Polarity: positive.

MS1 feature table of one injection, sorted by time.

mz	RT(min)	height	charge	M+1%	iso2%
111.518	8.64	1.5e1	-	-	-
130.005	8.64	8.1e0	-	-	-
158.003	8.67	1.5e1	-	-	-
241.887	8.67	1.5e1	-	-	-
182.991	8.67	1.5e1	-	-	-
140.955	8.68	7.1e0	-	-	-
102.087	8.68	5.1e0	-	-	-
149.960	8.69	8.1e0	-	-	-
100.513	8.71	1.9e1	-	-	-
113.013	8.71	7.2e0	-	-	-
131.971	8.71	6.1e0	-	-	-
127.966	8.71	4.1e0	-	-	-
195.911	8.71	3.0e0	-	-	-
110.020	8.73	3.1e1	-	-	-
156.970	8.73	1.4e1	-	-	-
165.994	8.73	6.1e0	-	-	-
111.984	8.74	1.9e1	-	-	-
112.517	8.74	9.1e0	-	-	-
100.511	8.75	1.9e1	-	-	-
102.034	8.75	7.1e0	-	-	-
101.508	8.75	4.1e0	-	-	-
254.928	8.75	3.0e0	-	-	-
131.928	8.75	2.0e0	-	-	-
112.961	8.76	1.5e1	-	-	-
137.997	8.76	5.1e0	-	-	-
101.073	8.76	3.0e0	-	-	-
199.993	8.77	7.1e0	-	-	-
115.970	8.78	1.8e1	-	-	-
142.973	8.78	6.7e0	-	-	-
536.337	8.78	5.1e0	-	-	-
144.985	8.78	4.1e0	-	-	-
183.977	8.79	4.1e0	-	-	-
103.963	8.79	2.0e0	-	-	-
241.888	8.79	1.8e1	-	-	-
243.896	8.79	8.1e0	-	-	-
102.090	8.79	4.1e0	-	-	-
176.973	8.79	4.1e0	-	-	-
130.010	8.80	8.1e0	-	-	-
117.934	8.80	7.1e0	-	-	-
245.881	8.80	3.0e0	-	-	-
182.185	8.80	3.0e0	-	-	-
111.523	8.81	1.5e1	-	-	-
208.946	8.81	5.1e0	-	-	-
112.521	8.83	1.0e1	-	-	-
113.018	8.83	9.1e0	-	-	-
221.061	8.84	2.0e0	-	-	-
169.986	8.85	1.6e1	-	-	-
303.891	8.85	1.0e1	-	-	-
117.937	8.85	6.0e0	-	-	-
154.996	8.86	1.7e1	-	-	-
182.978	8.86	1.3e1	-	-	-
258.895	8.86	1.3e1	-	-	-
112.961	8.86	1.2e1	-	-	-
142.998	8.86	3.0e0	-	-	-
184.986	8.87	1.7e1	-	-	-
102.010	8.87	3.0e0	-	-	-
100.510	8.88	2.0e1	-	-	-
169.981	8.88	1.9e1	-	-	-
115.966	8.88	1.7e1	-	-	-
143.962	8.88	1.6e1	-	-	-
171.994	8.88	1.2e1	-	-	-
141.002	8.88	8.1e0	-	-	-
114.975	8.89	1.2e1	-	-	-
185.991	8.90	3.0e0	-	-	-
101.505	8.90	3.0e0	-	-	-
102.132	8.91	4.1e0	-	-	-
111.984	8.92	2.1e1	-	-	-
171.997	8.92	1.5e1	-	-	-
130.014	8.92	1.2e1	-	-	-
110.524	8.92	4.1e0	-	-	-
101.077	8.93	7.1e0	-	-	-
128.031	8.93	4.1e0	-	-	-
117.943	8.96	6.1e0	-	-	-
230.248	8.97	2.0e0	-	-	-
111.982	8.99	2.1e1	-	-	-
153.996	8.99	7.1e0	-	-	-
142.960	8.99	5.1e0	-	-	-
160.964	8.99	3.0e0	-	-	-
121.961	8.99	2.0e0	-	-	-
163.991	9.00	5.1e0	-	-	-
101.013	9.00	4.1e0	-	-	-
110.521	9.01	6.1e0	-	-	-
390.168	9.01	4.2e0	-	-	-
404.207	9.01	3.1e1	-	-	-
425.130	9.01	1.6e1	-	-	-
112.523	9.01	5.8e0	-	-	-
138.984	9.02	5.1e0	-	-	-
119.062	9.02	4.1e0	-	-	-
253.921	9.02	4.1e0	-	-	-
121.066	9.04	3.8e1	-	-	-
114.970	9.04	1.2e1	-	-	-
165.983	9.04	6.1e0	-	-	-
491.102	9.04	6.1e0	-	-	-
440.099	9.04	6.1e0	-	-	-
433.256	9.05	3.2e1	-	-	-
155.981	9.05	9.1e0	-	-	-
112.519	9.06	6.4e0	-	-	-
474.259	9.07	3.2e1	-	-	-
281.112	9.07	1.7e1	-	-	-
147.063	9.07	5.1e0	-	-	-
